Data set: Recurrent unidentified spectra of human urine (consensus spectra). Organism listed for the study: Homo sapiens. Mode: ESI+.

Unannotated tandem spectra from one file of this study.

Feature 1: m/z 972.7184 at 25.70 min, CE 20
>50%: [227.1960]
<4%: [228.1992, 271.2225, 359.2754, 972.7204]

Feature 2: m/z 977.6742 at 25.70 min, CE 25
>50%: [977.6713]
4-15%: [227.1958, 283.2589, 286.9860, 909.5393]
<4%: [87.0385, 89.0543, 114.0609, 133.0803, 226.9466, 228.1991, 229.2015, 308.9675, 401.2248]

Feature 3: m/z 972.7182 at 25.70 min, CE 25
>50%: [227.1959]
<4%: [228.1992]

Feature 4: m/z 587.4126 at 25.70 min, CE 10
>50%: [587.4126]
<4%: [447.2581]

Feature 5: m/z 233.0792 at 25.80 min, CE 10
>50%: [233.0793]
4-15%: [103.8880, 108.8955, 114.1159, 121.1574]
<4%: [87.9606]

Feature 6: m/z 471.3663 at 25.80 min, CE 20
>50%: [471.3661]

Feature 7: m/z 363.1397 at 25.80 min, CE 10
>50%: [159.1154]
15-50%: [363.1406]
4-15%: [199.1103, 281.1144]
<4%: [201.1250]

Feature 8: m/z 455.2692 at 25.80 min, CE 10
>50%: [455.2684]
4-15%: [333.1597, 432.7711]
<4%: [50.9003, 103.8940, 129.9023, 132.9072, 189.9099, 199.9647, 207.8633, 235.8045, 390.8006, 409.1725, 437.0375]

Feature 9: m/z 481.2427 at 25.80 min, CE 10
>50%: [481.2380]
4-15%: [114.0913, 147.9005, 169.0262, 173.0786, 228.9982, 248.7485, 331.1541, 396.9117]

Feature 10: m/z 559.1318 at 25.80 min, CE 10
>50%: [559.1318]
4-15%: [178.2149]
<4%: [163.1147, 181.8300, 197.1169, 256.0766, 310.9797, 325.7288, 362.3723, 365.1378, 391.8942, 479.3961, 480.0300, 514.1011]

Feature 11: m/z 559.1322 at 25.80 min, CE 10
>50%: [559.1324]
<4%: [134.9259, 151.8362, 178.2235, 231.9195, 240.0007, 300.1060, 301.1489, 347.0609, 404.7434, 439.2617, 471.0621, 514.1058, 536.3776]

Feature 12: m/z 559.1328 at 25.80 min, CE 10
>50%: [559.1324]
<4%: [54.9886, 134.0979, 175.9759, 227.1211, 271.9894, 287.2785, 376.3459, 424.4901, 483.9295, 528.9580]

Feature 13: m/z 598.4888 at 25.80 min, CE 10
>50%: [598.4893]
15-50%: [114.0657, 581.4624]
4-15%: [313.2730, 441.3213, 455.3363]
<4%: [131.0702, 133.0850, 134.0826, 178.2309, 274.7486, 343.3202, 371.1404, 582.4650]

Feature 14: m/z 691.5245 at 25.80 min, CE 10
>50%: [691.5241]
4-15%: [550.4874]
<4%: [549.4832]

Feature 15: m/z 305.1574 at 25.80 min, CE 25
>50%: [305.1571]
<4%: [287.1275]

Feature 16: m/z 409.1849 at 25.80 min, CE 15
>50%: [409.1839]
4-15%: [178.2270, 220.9354]
<4%: [80.9478, 93.1171, 107.9670, 147.1648, 195.1228, 261.1143, 340.8649, 344.8146, 362.8065, 368.8663, 385.8027]

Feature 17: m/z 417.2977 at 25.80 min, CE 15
>50%: [417.2971]
4-15%: [228.9976]
<4%: [82.9260, 106.9266, 178.2291, 230.9928, 268.0008, 272.2590, 318.3138, 327.8925, 350.0276, 369.3148, 372.0214, 397.1609]

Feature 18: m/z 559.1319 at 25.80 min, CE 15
>50%: [559.1323]
<4%: [163.0811, 178.2069, 178.2295, 180.9353, 199.2469, 200.7716, 262.2743, 278.0723, 302.6792, 315.2758, 496.8607, 522.3380]

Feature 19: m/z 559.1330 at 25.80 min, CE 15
>50%: [559.1324]
<4%: [80.9480, 83.0868, 126.9177, 162.0952, 168.1295, 225.8711, 245.0229, 248.0921, 271.0227, 367.0328, 371.4511, 447.2766, 502.8222]

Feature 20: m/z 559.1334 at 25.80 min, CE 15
>50%: [559.1327]
<4%: [76.9718, 103.8646, 106.0784, 256.3240, 356.8080, 375.8324, 548.1468]

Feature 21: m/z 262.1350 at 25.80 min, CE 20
>50%: [262.1347]

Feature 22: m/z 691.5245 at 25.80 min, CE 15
>50%: [691.5242]
4-15%: [549.4823, 550.4869]

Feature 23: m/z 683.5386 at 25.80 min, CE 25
>50%: [353.2635]

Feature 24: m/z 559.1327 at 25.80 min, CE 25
>50%: [559.1324]
4-15%: [80.9480, 178.2277]
<4%: [52.9485, 90.9766, 118.8908, 183.2100, 237.9724, 249.3020, 259.1548, 338.8167, 371.1615, 454.3209, 458.4243]

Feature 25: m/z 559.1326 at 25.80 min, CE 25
>50%: [559.1323]
4-15%: [80.9481, 178.2258, 344.8315, 501.9501]
<4%: [72.0704, 107.0129, 173.2075, 215.1277, 285.3243, 312.8044, 337.2464, 431.3442, 483.2680]

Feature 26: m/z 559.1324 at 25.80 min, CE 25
>50%: [559.1320]
4-15%: [80.9480, 178.2279]
<4%: [82.9446, 90.0824, 133.1209, 215.1278, 238.2812, 253.0436, 276.7191, 307.9863, 338.7619, 518.8674, 533.0473]

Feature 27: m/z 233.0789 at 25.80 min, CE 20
>50%: [233.0790]
15-50%: [163.0279]
4-15%: [96.9217, 189.0438, 194.9109, 196.8864, 207.0541, 209.9785, 215.0889]

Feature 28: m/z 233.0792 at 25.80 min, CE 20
>50%: [233.0793]
15-50%: [163.0282]
4-15%: [84.9598, 153.0290, 181.0394, 189.0439, 194.9116, 195.9093, 207.0546, 209.9793, 210.9001, 212.9219, 215.0895]
<4%: [186.0444]

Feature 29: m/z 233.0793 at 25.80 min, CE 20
>50%: [233.0789]
4-15%: [68.9969, 89.9184, 178.2146, 195.0435, 199.1005, 207.0544, 207.1566, 209.9788, 215.0889]
<4%: [79.9332, 118.8630]

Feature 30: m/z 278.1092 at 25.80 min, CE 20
>50%: [278.1092]
4-15%: [80.9480]
<4%: [90.9769, 101.0708, 128.8556, 141.0313, 199.8669, 233.0692, 234.0739, 245.9627, 254.8950]

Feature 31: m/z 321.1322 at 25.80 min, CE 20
>50%: [321.1317]
4-15%: [277.0963]
<4%: [102.0218, 111.9336, 130.1053, 178.2247, 184.8892, 233.0697, 283.7661, 302.7804]

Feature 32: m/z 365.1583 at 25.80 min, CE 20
>50%: [365.1574]
<4%: [75.0174, 80.9477, 81.8828, 133.0622, 140.0487, 156.1498, 178.2275, 189.9732, 209.0182, 240.8056, 272.3286, 337.8080, 344.1092]

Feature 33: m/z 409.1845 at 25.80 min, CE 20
>50%: [409.1830]
4-15%: [67.8819, 167.8149, 191.9585, 256.7962, 281.3492, 326.7467, 328.9038, 335.7213, 365.1282]
<4%: [249.8024, 289.1148]

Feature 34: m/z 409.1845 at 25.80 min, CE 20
>50%: [409.1829]
4-15%: [104.9185, 156.1383, 253.0534, 331.0116, 335.9472, 344.7985]
<4%: [108.9145]

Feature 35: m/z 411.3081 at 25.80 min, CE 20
>50%: [411.3082]
<4%: [71.0851, 80.9475, 89.0592, 95.0849, 109.1007, 165.0905, 178.2272, 271.1540, 371.1624]

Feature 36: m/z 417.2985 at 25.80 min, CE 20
>50%: [417.2971]
4-15%: [178.2280, 228.9983, 230.9929]
<4%: [80.9477, 133.0862, 171.9014, 184.8889, 229.9962, 268.0001, 340.7259, 383.3474, 397.1621, 414.3446]

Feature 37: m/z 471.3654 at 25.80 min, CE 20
>50%: [471.3659]
<4%: [130.0247, 146.0642, 150.8271, 161.1807, 178.0324, 178.1911, 182.8948, 188.9344, 287.7687, 424.2620]

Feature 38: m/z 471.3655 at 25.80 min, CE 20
>50%: [471.3656]
<4%: [83.0540, 98.0466, 131.1721, 215.1237, 235.9593, 240.9735, 253.7567, 264.3224, 318.9548, 345.0643, 441.0284, 445.1902]

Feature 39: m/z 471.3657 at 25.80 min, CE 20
>50%: [471.3655]
4-15%: [178.2255]
<4%: [68.9496, 117.0407, 240.9585, 264.9988]

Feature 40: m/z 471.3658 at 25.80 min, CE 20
>50%: [471.3656]
<4%: [57.0049, 60.0815, 134.8211, 167.8635, 214.1477, 241.8852, 257.7916, 290.0837, 296.1535, 327.0744, 365.9335, 464.1187, 468.8346]

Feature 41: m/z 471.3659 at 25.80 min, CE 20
>50%: [471.3655]
<4%: [115.9472, 142.0052, 148.0482, 155.8445, 158.9448, 188.9071, 350.1306, 355.1585, 386.8010, 425.9550]

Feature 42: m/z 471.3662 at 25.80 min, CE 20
>50%: [471.3658]
4-15%: [178.2299]
<4%: [155.0620, 164.0393, 255.9981, 262.8566, 293.8179, 331.9070, 400.3268, 462.4528]

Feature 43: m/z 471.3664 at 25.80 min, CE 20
>50%: [471.3656]
<4%: [88.8798, 170.0289, 175.9425, 295.0675, 341.1674, 361.3952, 363.8386, 369.4506, 397.2170, 423.7935]

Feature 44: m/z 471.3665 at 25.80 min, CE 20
>50%: [471.3664]
<4%: [86.8716, 94.1052, 128.0739, 166.2162, 227.2849, 241.7321, 268.7520, 297.3294, 304.2271, 334.6940, 392.2058, 394.6966, 443.9742]

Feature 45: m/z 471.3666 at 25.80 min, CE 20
>50%: [471.3663]
4-15%: [178.2270]
<4%: [53.9521, 114.8779, 115.8581, 118.0655, 127.8290, 152.0699, 241.9202, 280.9932, 326.8567]

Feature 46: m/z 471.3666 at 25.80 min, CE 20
>50%: [471.3662]
<4%: [136.0877, 173.0676, 194.0896, 206.2069, 288.9582, 423.7740]

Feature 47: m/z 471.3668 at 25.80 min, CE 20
>50%: [471.3661]
<4%: [63.9075, 65.0754, 67.0170, 109.1049, 111.9113, 275.9701, 298.7862, 317.3866, 364.1984, 462.0886]

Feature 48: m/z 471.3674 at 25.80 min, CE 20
>50%: [471.3660]
<4%: [66.0577, 66.9185, 69.0941, 168.9243, 175.0413, 181.9118, 236.0047, 294.0367, 424.0925, 444.2859]

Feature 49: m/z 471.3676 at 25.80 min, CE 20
>50%: [471.3660]
<4%: [87.1073, 109.0507, 151.9101, 178.2269, 183.1235, 185.8905, 223.9008, 288.2945, 293.8112, 330.9187]

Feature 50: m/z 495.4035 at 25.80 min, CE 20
>50%: [439.2040, 495.4030]
15-50%: [383.1411]
4-15%: [363.7900, 381.8007, 440.2082, 471.7966, 489.8077]
<4%: [232.9291, 288.9227, 362.8870, 408.7881, 413.2184, 490.8075]

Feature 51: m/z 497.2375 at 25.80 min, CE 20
>50%: [497.2368]
<4%: [68.0764, 135.9251, 221.1863, 261.2597, 262.7271, 283.1763, 349.2842, 405.0243, 419.4763, 444.9856, 456.6537]

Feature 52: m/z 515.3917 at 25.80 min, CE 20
>50%: [515.3923]
<4%: [75.9644, 80.9581, 106.0026, 150.0491, 178.2138, 193.1777, 202.9478, 209.0822, 330.1160, 338.0443, 399.6971, 438.7678]

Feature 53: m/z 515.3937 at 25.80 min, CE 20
>50%: [515.3928]
<4%: [72.9720, 73.0993, 97.1015, 103.1213, 114.9137, 164.8524, 178.2018, 205.7828, 226.9404, 419.4275, 436.0961, 477.0233, 506.8186]

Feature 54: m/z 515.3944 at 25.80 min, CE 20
>50%: [515.3929]
<4%: [59.0303, 74.0115, 81.9151, 196.9157, 238.8916, 265.1753, 315.3723, 343.8012, 344.7986, 408.9231, 434.6545, 451.7487]

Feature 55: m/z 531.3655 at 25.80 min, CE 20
>50%: [531.3663]
4-15%: [72.8751, 98.9710, 158.0118, 162.9687, 222.2504, 346.0543, 375.0445, 379.8597, 427.0772, 493.9066]
<4%: [175.1610, 302.3491]

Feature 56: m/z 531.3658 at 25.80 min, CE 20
>50%: [531.3654]
4-15%: [85.9846, 90.9768, 137.8263, 151.1362, 467.3047]
<4%: [101.9244, 524.1799]

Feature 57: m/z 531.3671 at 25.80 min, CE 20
>50%: [531.3661]
<4%: [70.0769, 90.9769, 189.9825, 239.1410, 287.0935, 321.0476, 379.1514, 405.1291, 435.2398, 453.7610]

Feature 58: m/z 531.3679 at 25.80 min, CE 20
>50%: [531.3651]
4-15%: [90.9765]
<4%: [60.0433, 81.9049, 130.9276, 131.0956, 142.1430, 165.8509, 203.8736, 232.8044, 387.1676, 433.1898, 469.3339, 500.9214]

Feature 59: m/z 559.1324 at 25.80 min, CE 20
>50%: [559.1323]
4-15%: [178.2252]
<4%: [51.9645, 76.8827, 147.9140, 211.9803, 215.1282, 302.3631, 315.1170, 366.8525, 369.8629, 440.9865, 471.2613, 474.3476]

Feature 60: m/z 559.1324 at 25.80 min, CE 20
>50%: [559.1323]
<4%: [80.9480, 148.9378, 333.0518, 335.4121, 397.4265, 403.0716, 420.7964, 469.0639]
